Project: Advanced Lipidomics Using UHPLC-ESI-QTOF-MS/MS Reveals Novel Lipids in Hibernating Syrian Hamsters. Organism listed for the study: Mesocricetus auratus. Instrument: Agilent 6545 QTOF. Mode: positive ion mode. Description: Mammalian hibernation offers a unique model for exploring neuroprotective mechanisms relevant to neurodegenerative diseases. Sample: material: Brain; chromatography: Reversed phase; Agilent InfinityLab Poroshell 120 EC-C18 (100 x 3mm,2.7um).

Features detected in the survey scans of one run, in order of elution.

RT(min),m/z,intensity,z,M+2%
8.32,165.055,3.8e2,-,-
8.34,360.362,4.7e2,-,-
8.35,112.095,5.4e2,-,-
8.35,226.134,5.1e2,-,-
8.35,608.572,4.8e2,-,-
8.37,106.966,7.1e2,-,-
8.37,167.154,3.7e2,-,-
8.38,340.393,4.7e2,-,-
8.38,287.207,4.0e2,-,-
8.39,580.535,4.3e2,-,-
8.39,695.592,4.2e2,-,-
8.39,469.394,4.0e2,-,-
8.39,747.491,1.2e3,1,-
8.41,703.527,1.6e3,1,-
8.41,774.645,7.0e2,1,-
8.41,395.305,4.3e2,-,-
8.42,579.531,1.3e3,-,-
8.42,805.625,4.4e2,-,-
8.43,178.124,4.8e2,-,-
8.43,629.550,4.1e2,-,-
8.44,234.185,4.4e2,-,-
8.45,790.542,4.3e2,-,-
8.45,770.567,4.3e2,-,-
8.45,692.558,5.9e2,1,-
8.46,768.551,9.1e2,1,-
8.46,148.954,4.1e2,-,-
8.46,140.126,5.5e2,-,-
8.46,828.621,4.2e2,-,-
8.47,804.622,7.6e2,-,-
8.47,176.139,5.0e2,-,-
8.47,800.660,6.1e2,-,-
8.47,924.013,4.1e2,-,-
8.49,188.968,3.8e2,-,-
8.50,343.296,4.6e2,-,-
8.50,670.581,3.8e2,-,-
8.51,752.661,3.9e2,-,-
8.52,392.287,3.8e2,-,-
8.52,285.229,1.3e3,-,-
8.52,184.170,5.1e2,-,-
8.53,327.201,4.9e2,-,-
8.53,830.647,4.4e2,1,-
8.54,808.665,9.5e2,-,-
8.54,770.509,9.4e2,1,-
8.54,669.577,7.2e2,-,-
8.54,809.587,6.6e2,-,-
8.54,792.491,5.6e2,-,-
8.54,140.127,4.5e2,-,-
8.56,785.588,1.6e3,1,-
8.56,751.531,8.0e2,-,-
8.57,409.320,4.1e2,-,-
8.57,806.572,4.0e2,-,-
8.57,808.584,1.2e3,-,-
8.57,223.116,1.1e3,-,-
8.59,603.534,9.7e2,1,-
8.59,644.494,5.1e2,-,-
8.59,809.669,5.0e2,-,-
8.59,104.107,4.9e2,-,-
8.59,429.374,4.1e2,-,-
8.60,787.596,1.5e3,-,-
8.61,778.540,7.4e2,1,-
8.61,729.542,3.8e2,-,-
8.61,316.234,3.7e2,-,-
8.61,891.657,5.1e2,-,-
8.62,912.637,4.5e2,-,-
8.62,238.093,3.9e2,-,-
8.63,770.568,4.7e2,-,-
8.63,236.127,4.6e2,-,-
8.63,788.600,8.5e2,-,-
8.63,887.561,7.9e2,1,-
8.63,777.547,4.3e2,-,-
8.63,752.534,3.9e2,-,-
8.64,571.461,4.9e2,-,-
8.64,391.351,4.8e2,-,-
8.64,138.128,8.7e2,-,-
8.64,890.655,6.0e2,-,-
8.65,776.544,7.6e2,-,-
8.65,445.370,7.4e2,-,-
8.65,811.595,5.4e2,-,-
8.67,909.543,5.6e2,-,-
8.67,167.154,4.7e2,-,-
8.67,116.144,4.0e2,-,-
8.68,557.446,4.0e2,-,-
8.68,399.317,6.1e2,-,-
8.69,112.095,5.1e2,-,-
8.69,772.585,1.0e3,-,-
8.69,104.992,4.8e2,-,-
8.70,151.096,5.1e2,-,-
8.70,910.550,4.0e2,-,-
8.71,213.009,5.1e2,-,-
8.72,105.028,5.9e2,-,-
8.72,812.660,4.8e2,-,-
8.72,564.359,4.1e2,-,-
8.72,860.539,3.9e2,-,-
8.73,188.968,4.4e2,-,-
8.73,140.126,4.3e2,-,-
8.73,719.578,8.6e2,-,-
8.73,360.362,5.3e2,-,-
8.73,236.127,3.7e2,-,-
8.74,164.922,3.7e2,-,-
8.75,640.587,5.4e2,-,-
8.75,796.585,5.1e2,-,-
8.75,882.569,3.8e2,-,-
8.76,198.993,5.7e2,-,-
8.78,582.545,5.0e2,-,-
8.79,758.650,1.1e3,1,-
8.79,294.205,4.9e2,-,-
8.79,513.419,4.5e2,-,-
8.80,848.583,1.0e3,1,-
8.80,695.592,8.9e2,1,-
8.80,780.632,5.1e2,-,-
8.80,564.535,4.9e2,-,-
8.80,176.139,3.8e2,-,-
8.80,423.336,4.5e2,-,-
8.80,469.393,4.0e2,-,-
8.80,377.332,3.8e2,-,-
8.81,238.094,4.2e2,-,-
8.82,782.554,8.2e2,-,-
8.82,104.107,5.3e2,-,-
8.85,104.992,4.0e2,-,-
8.86,110.096,1.2e3,-,-
8.86,814.558,5.4e2,-,-
8.86,742.538,4.8e2,-,-
8.86,178.123,4.7e2,-,-
8.86,155.155,3.9e2,-,-
8.86,766.538,1.3e3,-,-
8.86,384.294,4.6e2,-,-
8.87,425.365,4.8e2,-,-
8.87,924.015,4.1e2,-,-
8.87,140.127,3.9e2,-,-
8.87,116.144,3.9e2,-,-
8.88,784.665,5.0e2,-,-
8.88,148.953,3.9e2,-,-
8.89,670.625,6.4e2,-,-
8.89,563.467,5.1e2,-,-
8.89,638.608,3.9e2,-,-
8.90,750.542,1.1e3,1,-
8.91,772.527,3.9e2,-,-
8.93,164.923,4.6e2,-,-
8.94,621.519,1.4e3,1,-
8.95,172.115,3.8e2,-,-
8.96,576.474,4.7e2,-,-
8.96,188.969,4.7e2,-,-
8.96,720.554,4.4e2,-,-
8.96,469.393,4.0e2,-,-
8.96,522.515,4.6e2,-,-
8.96,585.446,3.8e2,-,-
8.97,726.533,5.0e2,-,-
8.97,333.334,4.5e2,-,-
8.97,155.155,4.5e2,-,-
8.97,384.294,4.3e2,-,-
8.98,164.926,3.9e2,-,-
8.98,151.096,5.3e2,-,-
8.99,725.530,1.4e3,-,-
8.99,540.526,7.0e2,-,-
8.99,746.509,6.3e2,-,-
9.00,148.954,4.4e2,-,-
9.01,599.581,4.4e2,-,-
9.02,300.202,6.8e2,-,-
9.04,443.305,5.2e2,-,-
9.04,605.549,8.3e2,1,-
9.04,429.289,5.1e2,-,-
9.04,700.528,4.7e2,-,-
9.04,182.165,4.2e2,-,-
9.05,942.540,3.7e2,-,-
9.05,423.337,6.3e2,-,-
9.05,639.613,6.0e2,-,-
9.05,811.547,5.4e2,-,-
9.05,343.296,5.3e2,-,-
9.05,178.123,4.8e2,-,-
9.05,457.321,4.4e2,-,-
9.05,140.126,4.4e2,-,-
9.05,773.588,3.8e2,-,-
9.07,795.577,1.1e3,1,-
9.07,409.320,6.9e2,-,-
9.07,857.571,6.5e2,1,-
9.07,774.586,4.6e2,-,-
9.08,861.585,1.0e3,1,-
9.08,847.562,5.4e2,2,-
9.08,933.586,5.1e2,-,-
9.10,775.571,1.2e3,1,-
9.10,941.536,5.4e2,-,-
9.10,917.595,4.7e2,-,-
9.10,785.588,1.0e3,1,-
9.10,1462.204,9.6e2,1,46
9.10,842.638,8.3e2,1,-
9.10,849.547,7.4e2,-,-
9.10,644.494,3.7e2,-,-
9.11,1484.186,8.4e2,1,57
9.13,1120.874,5.0e2,2,-
9.14,849.046,8.4e2,1,-
9.14,892.527,4.0e2,-,-
9.14,776.064,3.8e2,-,-
9.17,600.325,1.2e3,-,-
9.17,1123.337,1.2e3,2,-
9.17,1121.853,9.7e2,2,-
9.17,541.307,5.5e2,-,-
9.19,814.512,1.3e3,1,48
9.19,796.545,1.2e3,1,-
9.19,745.564,8.7e2,2,-
9.19,777.549,6.6e2,2,-
